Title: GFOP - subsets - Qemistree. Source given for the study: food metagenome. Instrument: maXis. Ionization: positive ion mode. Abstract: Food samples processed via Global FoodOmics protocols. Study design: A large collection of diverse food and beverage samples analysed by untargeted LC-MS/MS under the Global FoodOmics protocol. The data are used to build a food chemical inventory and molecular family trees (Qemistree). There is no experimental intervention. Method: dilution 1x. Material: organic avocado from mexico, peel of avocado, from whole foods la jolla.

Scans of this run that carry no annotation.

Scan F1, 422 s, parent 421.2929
No.                  m/z                  RelativeIntensity
--------------------------------------------------------------
1                    79.0548              14
2                    341.2454             16
3                    418.2697             15
4                    419.2748             110
5                    421.2927             999

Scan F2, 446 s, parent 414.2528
No.                  m/z                  RelativeIntensity
--------------------------------------------------------------
1                    81.0342              51
2                    109.1014             45
3                    119.0867             68
4                    125.0220             69
5                    131.0857             53
6                    133.0988             46
7                    145.1011             46
8                    147.1161             52
9                    165.1266             73
10                   193.1219             135
11                   205.1183             50
12                   221.1535             48
13                   226.1248             91
14                   312.2235             79
15                   315.2297             999
16                   316.2323             86
17                   317.2477             500
18                   318.2518             82
19                   331.1964             57
20                   339.2303             328
21                   340.2317             47
22                   349.2068             72
23                   357.2398             421
24                   358.2421             53
25                   373.2058             241
26                   374.2083             62
27                   391.2149             348
28                   392.2184             87

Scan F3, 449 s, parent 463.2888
No.                  m/z                  RelativeIntensity
--------------------------------------------------------------
1                    81.0701              60
2                    98.9866              84
3                    107.0860             50
4                    109.1001             42
5                    121.1027             49
6                    127.0139             80
7                    155.0107             102
8                    175.1482             52
9                    183.0431             139
10                   201.0532             58
11                   263.2363             68
12                   264.2376             39
13                   293.1333             85
14                   337.2740             999
15                   338.2767             186
16                   359.2544             117
17                   360.2567             39
18                   401.2661             52
19                   461.2892             390

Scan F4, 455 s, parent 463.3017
No.                  m/z                  RelativeIntensity
--------------------------------------------------------------
1                    81.0701              24
2                    98.9843              27
3                    121.1045             32
4                    127.0174             50
5                    155.0104             43
6                    183.0337             22
7                    337.2723             84
8                    338.2792             28
9                    359.2572             53
10                   361.2781             56
11                   400.2607             21
12                   403.2831             157
13                   404.2823             71
14                   460.2784             29
15                   461.2886             154
16                   463.3045             999

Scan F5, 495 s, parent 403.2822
No.                  m/z                  RelativeIntensity
--------------------------------------------------------------
1                    98.9751              48
2                    119.0877             36
3                    159.1141             38
4                    168.1163             73
5                    201.1204             54
6                    401.2653             320
7                    403.2828             999

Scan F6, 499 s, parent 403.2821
No.                  m/z                  RelativeIntensity
--------------------------------------------------------------
1                    98.9746              19
2                    401.2664             110
3                    403.2833             999

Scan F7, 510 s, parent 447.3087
No.                  m/z                  RelativeIntensity
--------------------------------------------------------------
1                    177.0912             95
2                    181.0497             488
3                    195.0658             645
4                    196.0686             151
5                    209.0802             972
6                    210.0851             182
7                    223.0968             999
8                    224.1016             163
9                    237.1103             934
10                   238.1163             285
11                   251.1255             444
12                   252.1278             93
13                   265.1434             352
14                   266.1476             128
15                   279.1581             277
16                   293.1762             311
17                   307.1903             247
18                   321.2067             315
19                   322.2080             104
20                   335.2262             156
21                   345.2759             107
22                   377.2700             149
23                   391.2867             125
24                   405.2977             93

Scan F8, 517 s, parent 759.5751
No.                  m/z                  RelativeIntensity
--------------------------------------------------------------
1                    184.0744             22
2                    379.2819             307
3                    380.2858             74
4                    381.2892             11
5                    403.2821             999
6                    404.2855             263
7                    405.2911             48

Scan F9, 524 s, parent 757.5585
No.                  m/z                  RelativeIntensity
--------------------------------------------------------------
1                    125.0207             24
2                    184.0723             11
3                    377.2664             999
4                    378.2701             320
5                    379.2726             50
6                    399.2505             77
7                    400.2542             85
8                    401.2587             17
9                    403.2820             936
10                   404.2857             260
11                   405.2899             40

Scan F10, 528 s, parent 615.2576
No.                  m/z                  RelativeIntensity
--------------------------------------------------------------
1                    109.1023             15
2                    155.1087             18
3                    229.1465             13
4                    491.3725             151
5                    492.3781             25
6                    510.1991             22
7                    511.1974             15
8                    524.2230             15
9                    539.2412             999
10                   540.2473             385
11                   541.2483             61
12                   612.9222             13
13                   613.4420             17
14                   615.2575             16

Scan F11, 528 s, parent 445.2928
No.                  m/z                  RelativeIntensity
--------------------------------------------------------------
1                    385.2726             116
2                    386.2754             52
3                    403.3230             179
4                    443.3545             54
5                    445.2901             999

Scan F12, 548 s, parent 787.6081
No.                  m/z                  RelativeIntensity
--------------------------------------------------------------
1                    124.9973             21
2                    184.0733             999
3                    185.0728             67
4                    275.1968             25
5                    335.2604             56
6                    402.2752             21
7                    405.2994             239
8                    406.2998             61
9                    609.4473             41
10                   659.5931             47
11                   787.6009             71

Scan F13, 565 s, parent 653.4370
No.                  m/z                  RelativeIntensity
--------------------------------------------------------------
1                    182.0547             56
2                    195.0617             108
3                    245.1530             33
4                    319.1870             59
5                    345.1724             50
6                    347.1823             999
7                    348.1881             173
8                    349.1956             94
9                    361.2006             60
10                   415.2472             65
11                   417.2612             482
12                   418.2614             155
13                   419.2718             110
14                   420.2763             39
15                   525.4158             32
16                   653.4379             127

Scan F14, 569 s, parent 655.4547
No.                  m/z                  RelativeIntensity
--------------------------------------------------------------
1                    122.0352             23
2                    125.0216             21
3                    182.0545             116
4                    195.0640             143
5                    209.0769             24
6                    214.0468             43
7                    217.1544             22
8                    245.1542             50
9                    251.1241             32
10                   266.1380             23
11                   305.1754             26
12                   315.2275             28
13                   319.1846             57
14                   345.1665             56
15                   347.1837             999
16                   348.1872             214
17                   349.2005             52
18                   350.1898             21
19                   361.1974             24
20                   417.2623             565
21                   418.2663             155
22                   419.2776             200
23                   420.2816             29
24                   503.3355             32
25                   553.4265             41
26                   596.4321             22
27                   653.4400             149
28                   655.4523             306

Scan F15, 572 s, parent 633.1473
No.                  m/z                  RelativeIntensity
--------------------------------------------------------------
1                    137.0621             48
2                    223.0658             55
3                    277.1797             51
4                    355.0650             42
5                    356.0753             46
6                    357.0693             102
7                    575.2640             180
8                    576.2688             68
9                    607.2881             48
10                   633.1513             999

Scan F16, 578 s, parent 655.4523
No.                  m/z                  RelativeIntensity
--------------------------------------------------------------
1                    125.0218             49
2                    169.0456             37
3                    182.0546             67
4                    195.0635             85
5                    305.1733             42
6                    319.1971             37
7                    345.1678             205
8                    346.1685             134
9                    347.1833             999
10                   348.1884             158
11                   349.1995             516
12                   350.2006             84
13                   361.1964             62
14                   415.2442             60
15                   417.2602             226
16                   418.2619             122
17                   419.2766             229
18                   420.2904             57
19                   421.2947             53
20                   551.4049             51
21                   599.4307             56
22                   653.4399             151
23                   655.4545             126

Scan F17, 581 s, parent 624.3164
No.                  m/z                  RelativeIntensity
--------------------------------------------------------------
1                    459.2187             11
2                    460.2261             20
3                    461.2326             24
4                    505.2242             11
5                    533.2556             20
6                    561.2865             248
7                    562.2896             106
8                    563.2921             21
9                    575.2659             10
10                   593.2772             39
11                   594.2809             17
12                   621.3077             999
13                   622.0275             55
14                   622.3107             521
15                   624.3162             14

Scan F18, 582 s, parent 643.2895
No.                  m/z                  RelativeIntensity
--------------------------------------------------------------
1                    539.2404             20
2                    599.4257             11
3                    600.4218             10
4                    640.4125             9
5                    643.2894             999

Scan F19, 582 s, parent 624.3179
No.                  m/z                  RelativeIntensity
--------------------------------------------------------------
1                    459.2174             13
2                    460.2250             22
3                    461.2329             30
4                    505.2234             12
5                    533.2549             22
6                    540.0058             23
7                    561.2864             270
8                    562.2892             119
9                    563.2928             24
10                   575.2651             12
11                   593.2775             45
12                   594.2814             18
13                   621.3074             999
14                   622.0290             228
15                   622.3109             511
16                   624.3175             14

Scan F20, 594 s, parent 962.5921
No.                  m/z                  RelativeIntensity
--------------------------------------------------------------
1                    681.3455             67
2                    682.3583             19
3                    683.3611             52
4                    684.3647             22
5                    736.5334             14
6                    799.5361             11
7                    962.5887             999

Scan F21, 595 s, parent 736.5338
No.                  m/z                  RelativeIntensity
--------------------------------------------------------------
1                    482.3072             7
2                    736.5339             999

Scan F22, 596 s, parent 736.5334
No.                  m/z                  RelativeIntensity
--------------------------------------------------------------
1                    482.3109             9
2                    736.5330             999

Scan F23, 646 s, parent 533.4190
No.                  m/z                  RelativeIntensity
--------------------------------------------------------------
1                    282.2801             187
2                    299.3037             61
3                    487.4160             999
4                    488.4192             421
5                    489.4222             42
6                    531.3863             60

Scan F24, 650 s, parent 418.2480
No.                  m/z                  RelativeIntensity
--------------------------------------------------------------
1                    95.0854              32
2                    107.0493             26
3                    122.0730             24
4                    123.0798             37
5                    135.0799             64
6                    138.0684             31
7                    149.0955             26
8                    150.0675             327
9                    151.0760             999
10                   152.0812             105
11                   164.0831             30
12                   177.0884             51
13                   191.1068             150
14                   192.1140             26
15                   205.1222             33
16                   416.3650             311

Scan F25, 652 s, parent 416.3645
No.                  m/z                  RelativeIntensity
--------------------------------------------------------------
1                    80.9490              87
2                    122.0743             53
3                    150.0678             143
4                    151.0756             999
5                    152.0766             138
6                    191.1049             242
7                    416.3614             112

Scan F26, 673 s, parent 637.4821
No.                  m/z                  RelativeIntensity
--------------------------------------------------------------
1                    337.2690             64
2                    637.4794             999

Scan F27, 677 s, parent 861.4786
No.                  m/z                  RelativeIntensity
--------------------------------------------------------------
1                    583.2495             80
2                    584.2614             28
3                    585.2643             20
4                    605.2387             54
5                    639.4942             77
6                    803.5620             165
7                    804.5633             92
8                    858.5940             40
9                    861.4767             999

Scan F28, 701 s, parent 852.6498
No.                  m/z                  RelativeIntensity
--------------------------------------------------------------
1                    613.4778             14
2                    784.4802             35
3                    785.4847             20
4                    852.6524             999

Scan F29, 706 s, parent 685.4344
No.                  m/z                  RelativeIntensity
--------------------------------------------------------------
1                    685.3051             6
2                    685.4344             999

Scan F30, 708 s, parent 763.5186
No.                  m/z                  RelativeIntensity
--------------------------------------------------------------
1                    101.0714             999
2                    102.0743             63
3                    120.9684             87
4                    164.0080             256
5                    439.2169             65
6                    599.5002             201
7                    621.4873             330
8                    622.4935             163
9                    623.5028             48
10                   636.4719             45
11                   719.4617             194
12                   720.4733             77
13                   763.5072             158

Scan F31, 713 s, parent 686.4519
No.                  m/z                  RelativeIntensity
--------------------------------------------------------------
1                    158.9617             102
2                    216.9251             127
3                    226.9559             60
4                    671.1152             77
5                    686.4479             999

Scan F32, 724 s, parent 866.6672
No.                  m/z                  RelativeIntensity
--------------------------------------------------------------
1                    615.4998             29
2                    866.6696             999

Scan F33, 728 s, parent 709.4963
No.                  m/z                  RelativeIntensity
--------------------------------------------------------------
1                    337.2758             22
2                    359.2531             20
3                    641.5099             999
4                    642.5151             499
5                    643.5160             79
6                    705.7971             67
7                    706.1331             112
8                    706.4687             127
9                    706.8048             67
10                   707.4589             25

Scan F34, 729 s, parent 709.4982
No.                  m/z                  RelativeIntensity
--------------------------------------------------------------
1                    339.2921             41
2                    641.5106             999
3                    642.5151             514
4                    643.5130             69
5                    705.4587             26
6                    705.7947             139
7                    706.1369             175
8                    706.4764             220
9                    706.8077             82
10                   707.1561             38
11                   707.4694             38

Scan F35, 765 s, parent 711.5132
No.                  m/z                  RelativeIntensity
--------------------------------------------------------------
1                    90.9757              24
2                    339.2877             27
3                    361.2752             30
4                    643.5270             999
5                    644.5322             547
6                    645.5299             121
7                    646.5345             38
